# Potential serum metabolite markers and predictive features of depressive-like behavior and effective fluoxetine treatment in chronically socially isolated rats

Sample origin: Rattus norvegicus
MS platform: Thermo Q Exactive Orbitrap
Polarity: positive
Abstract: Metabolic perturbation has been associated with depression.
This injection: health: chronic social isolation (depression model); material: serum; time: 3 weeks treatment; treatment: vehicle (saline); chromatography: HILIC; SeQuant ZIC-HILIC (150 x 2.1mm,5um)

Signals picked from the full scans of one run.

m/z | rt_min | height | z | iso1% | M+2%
237.105 | 2.69 | 2.0e5 | - | - | -
120.081 | 2.69 | 1.9e5 | - | - | -
429.372 | 2.69 | 1.8e5 | 1 | 25 | -
203.117 | 2.69 | 1.7e5 | - | - | -
210.148 | 2.69 | 1.6e5 | - | - | -
172.040 | 2.69 | 1.4e5 | - | - | -
212.149 | 2.69 | 9.3e4 | - | - | -
398.099 | 2.69 | 8.7e4 | - | - | -
249.105 | 2.69 | 6.1e4 | - | - | -
171.138 | 2.69 | 5.7e4 | - | - | -
138.091 | 2.69 | 4.9e4 | - | - | -
222.114 | 2.69 | 4.1e4 | - | - | -
226.107 | 2.69 | 3.8e4 | - | - | -
328.320 | 2.69 | 3.7e4 | - | - | -
152.107 | 2.69 | 3.6e4 | - | - | -
201.102 | 2.69 | 2.8e4 | - | - | -
230.211 | 2.69 | 2.6e4 | - | - | -
97.039 | 2.69 | 2.4e4 | - | - | -
356.351 | 2.69 | 2.1e4 | - | - | -
80.037 | 2.69 | 1.9e4 | - | - | -
147.076 | 2.74 | 1.0e6 | - | - | -
598.430 | 2.74 | 4.8e5 | 1 | 40 | -
129.066 | 2.74 | 4.6e5 | - | - | -
405.371 | 2.74 | 1.9e5 | 1 | 39 | -
384.119 | 2.74 | 1.8e5 | - | - | -
127.039 | 2.74 | 1.5e5 | - | - | -
652.475 | 2.74 | 7.9e4 | - | - | -
195.057 | 2.74 | 7.8e4 | - | - | -
194.117 | 2.74 | 6.2e4 | - | - | -
265.110 | 2.74 | 6.1e4 | - | - | -
81.047 | 2.74 | 3.8e4 | - | - | -
382.104 | 2.74 | 3.8e4 | - | - | -
251.185 | 2.74 | 2.5e4 | - | - | -
168.123 | 2.74 | 2.5e4 | - | - | -
285.334 | 2.74 | 2.2e4 | - | - | -
139.050 | 2.80 | 1.6e6 | - | - | -
251.084 | 2.80 | 1.3e6 | - | - | -
240.078 | 2.80 | 1.2e6 | 1 | 14 | 30
163.050 | 2.80 | 7.3e5 | - | - | -
132.102 | 2.80 | 7.0e5 | 1 | 7 | -
245.095 | 2.80 | 2.7e5 | 1 | 13 | -
144.065 | 2.80 | 2.7e5 | - | - | -
153.066 | 2.80 | 2.5e5 | 1 | 7 | -
181.097 | 2.80 | 1.5e5 | - | - | -
147.055 | 2.80 | 1.1e5 | - | - | -
124.075 | 2.80 | 9.9e4 | - | - | -
229.118 | 2.80 | 9.7e4 | - | - | -
152.070 | 2.80 | 8.9e4 | - | - | -
174.076 | 2.80 | 8.3e4 | - | - | -
176.091 | 2.80 | 7.8e4 | - | - | -
154.049 | 2.80 | 6.2e4 | - | - | -
180.102 | 2.80 | 5.4e4 | - | - | -
384.346 | 2.80 | 5.1e4 | - | - | -
186.076 | 2.80 | 4.9e4 | - | - | -
338.341 | 2.80 | 4.3e4 | - | - | -
175.086 | 2.80 | 3.2e4 | - | - | -
282.278 | 2.80 | 2.7e4 | - | - | -
414.130 | 2.85 | 7.2e5 | 1 | 19 | 27
208.096 | 2.85 | 2.1e5 | - | - | -
219.094 | 2.85 | 1.8e5 | - | - | -
204.086 | 2.85 | 1.7e5 | - | - | -
168.065 | 2.85 | 1.6e5 | - | - | -
226.128 | 2.85 | 8.1e4 | - | - | -
140.070 | 2.85 | 8.1e4 | - | - | -
222.067 | 2.85 | 8.0e4 | - | - | -
107.060 | 2.85 | 3.7e4 | - | - | -
466.315 | 2.91 | 1.3e6 | - | - | -
195.112 | 2.91 | 1.2e6 | - | - | -
166.049 | 2.91 | 9.4e5 | - | - | -
483.341 | 2.91 | 8.4e5 | - | - | -
213.123 | 2.91 | 3.0e5 | - | - | -
146.060 | 2.91 | 2.8e5 | - | - | -
283.110 | 2.91 | 2.5e5 | - | - | -
148.039 | 2.91 | 2.5e5 | - | - | -
170.117 | 2.91 | 2.0e5 | - | - | -
175.107 | 2.91 | 1.6e5 | - | - | -
207.076 | 2.91 | 1.4e5 | - | - | -
652.408 | 2.91 | 1.2e5 | - | - | -
154.086 | 2.91 | 1.1e5 | - | - | -
454.209 | 2.96 | 1.0e6 | - | - | -
163.058 | 2.96 | 7.8e5 | - | - | -
456.205 | 2.96 | 3.0e5 | - | - | -
83.065 | 2.96 | 1.7e5 | - | - | -
137.013 | 2.96 | 1.3e5 | - | - | -
112.050 | 2.96 | 1.0e5 | - | - | -
116.053 | 3.02 | 8.6e5 | - | - | -
237.105 | 3.02 | 6.9e5 | - | - | -
165.062 | 3.02 | 5.8e5 | - | - | -
342.335 | 3.02 | 3.4e5 | - | - | -
370.366 | 3.02 | 2.2e5 | - | - | -
120.065 | 3.02 | 2.0e5 | - | - | -
495.652 | 3.02 | 1.3e5 | - | - | -
326.377 | 3.07 | 1.3e6 | - | - | -
238.056 | 3.07 | 1.0e6 | - | - | -
115.054 | 3.07 | 8.8e5 | - | - | -
556.149 | 3.07 | 8.0e5 | - | - | -
116.061 | 3.07 | 6.0e5 | - | - | -
238.146 | 3.07 | 4.5e5 | - | - | -
238.126 | 3.07 | 4.2e5 | - | - | -
238.044 | 3.07 | 3.8e5 | - | - | -
207.047 | 3.07 | 3.7e5 | - | - | -
125.010 | 3.07 | 2.7e5 | - | - | -
167.039 | 3.07 | 1.7e5 | - | - | -
77.037 | 3.07 | 1.6e5 | - | - | -
116.007 | 3.07 | 1.4e5 | - | - | -
83.052 | 3.07 | 1.3e5 | - | - | -
66.034 | 3.07 | 1.2e5 | - | - | -
83.068 | 3.07 | 1.0e5 | - | - | -
238.122 | 3.12 | 1.2e6 | - | - | -
129.070 | 3.12 | 1.1e6 | - | - | -
130.077 | 3.12 | 4.3e5 | - | - | -
143.007 | 3.12 | 3.5e5 | - | - | -
240.053 | 3.12 | 3.1e5 | - | - | -
141.069 | 3.12 | 3.0e5 | - | - | -
101.037 | 3.12 | 2.7e5 | - | - | -
144.056 | 3.12 | 2.6e5 | - | - | -
237.091 | 3.12 | 2.5e5 | - | - | -
207.065 | 3.12 | 2.3e5 | - | - | -
130.065 | 3.12 | 1.6e5 | - | - | -
103.053 | 3.12 | 1.6e5 | - | - | -
67.053 | 3.12 | 1.5e5 | - | - | -
112.074 | 3.12 | 8.6e4 | - | - | -
239.089 | 3.18 | 1.5e6 | - | - | -
60.023 | 3.18 | 1.4e6 | - | - | -
115.053 | 3.18 | 1.3e6 | - | - | -
140.026 | 3.18 | 1.2e6 | - | - | -
154.077 | 3.18 | 1.1e6 | - | - | -
475.190 | 3.18 | 1.1e6 | 1 | 31 | 70
141.010 | 3.18 | 9.9e5 | - | - | -
153.069 | 3.18 | 8.6e5 | - | - | -
416.109 | 3.18 | 8.5e5 | 1 | 19 | 40
116.061 | 3.18 | 8.1e5 | - | - | -
168.080 | 3.18 | 7.5e5 | 1 | 22 | -
144.093 | 3.18 | 6.5e5 | - | - | -
83.063 | 3.18 | 5.9e5 | - | - | -
143.085 | 3.18 | 5.9e5 | - | - | -
138.994 | 3.18 | 5.3e5 | - | - | -
653.200 | 3.18 | 4.8e5 | - | - | -
248.083 | 3.18 | 4.7e5 | - | - | -
655.198 | 3.18 | 4.5e5 | - | - | -
118.065 | 3.18 | 4.3e5 | - | - | -
149.015 | 3.18 | 3.1e5 | - | - | -
172.088 | 3.18 | 2.7e5 | - | - | -
116.057 | 3.18 | 2.7e5 | - | - | -
142.077 | 3.18 | 2.6e5 | - | - | -
182.036 | 3.18 | 2.6e5 | - | - | -
142.023 | 3.18 | 2.4e5 | - | - | -
138.009 | 3.18 | 2.3e5 | - | - | -
154.073 | 3.18 | 2.3e5 | - | - | -
127.053 | 3.18 | 2.3e5 | - | - | -
60.274 | 3.18 | 2.2e5 | - | - | -
130.073 | 3.18 | 2.1e5 | - | - | -
154.041 | 3.18 | 2.1e5 | - | - | -
114.010 | 3.18 | 2.1e5 | - | - | -
156.080 | 3.18 | 1.9e5 | - | - | -
101.071 | 3.18 | 1.9e5 | - | - | -
157.088 | 3.18 | 1.9e5 | - | - | -
192.057 | 3.18 | 1.6e5 | - | - | -
106.065 | 3.18 | 1.4e5 | - | - | -
139.011 | 3.18 | 1.4e5 | - | - | -
185.120 | 3.18 | 1.3e5 | - | - | -
65.038 | 3.18 | 9.7e4 | - | - | -
587.173 | 3.23 | 8.3e5 | - | - | -
721.210 | 3.23 | 3.4e5 | - | - | -
91.950 | 3.23 | 1.6e5 | - | - | -
137.046 | 3.34 | 8.2e5 | - | - | -
205.041 | 3.39 | 8.4e5 | - | - | -
368.424 | 3.39 | 8.3e5 | - | - | -
177.046 | 3.39 | 7.0e5 | - | - | -
179.043 | 3.39 | 2.1e5 | - | - | -
179.025 | 3.39 | 2.1e5 | - | - | -
195.122 | 3.39 | 9.7e4 | - | - | -
640.440 | 3.44 | 1.3e6 | 1 | 34 | -
74.096 | 3.44 | 4.2e5 | - | - | -
170.117 | 3.44 | 3.8e5 | - | - | -
184.060 | 3.44 | 3.7e5 | - | - | -
227.102 | 3.44 | 3.6e5 | - | - | -
335.021 | 3.44 | 2.9e5 | - | - | -
120.065 | 3.44 | 2.5e5 | - | - | -
152.070 | 3.44 | 2.4e5 | - | - | -
280.047 | 3.44 | 2.1e5 | - | - | -
267.133 | 3.44 | 1.8e5 | - | - | -
90.091 | 3.44 | 1.2e5 | - | - | -
400.114 | 3.44 | 1.1e5 | - | - | -
114.091 | 3.44 | 1.0e5 | - | - | -
104.107 | 3.50 | 1.1e6 | - | - | -
283.110 | 3.50 | 5.3e5 | - | - | -
363.067 | 3.50 | 4.4e5 | - | - | -
219.174 | 3.50 | 3.0e5 | - | - | -
123.085 | 3.50 | 1.4e5 | - | - | -
194.117 | 3.50 | 1.2e5 | - | - | -
429.371 | 3.50 | 1.0e5 | - | - | -
416.127 | 3.50 | 9.0e4 | - | - | -
132.055 | 3.50 | 8.7e4 | - | - | -
174.076 | 3.50 | 6.2e4 | - | - | -
103.063 | 3.55 | 1.3e6 | - | - | -
402.130 | 3.55 | 5.5e5 | 1 | 28 | 38
270.314 | 3.55 | 4.0e5 | - | - | -
235.089 | 3.55 | 9.8e4 | - | - | -
128.070 | 3.55 | 7.0e4 | - | - | -
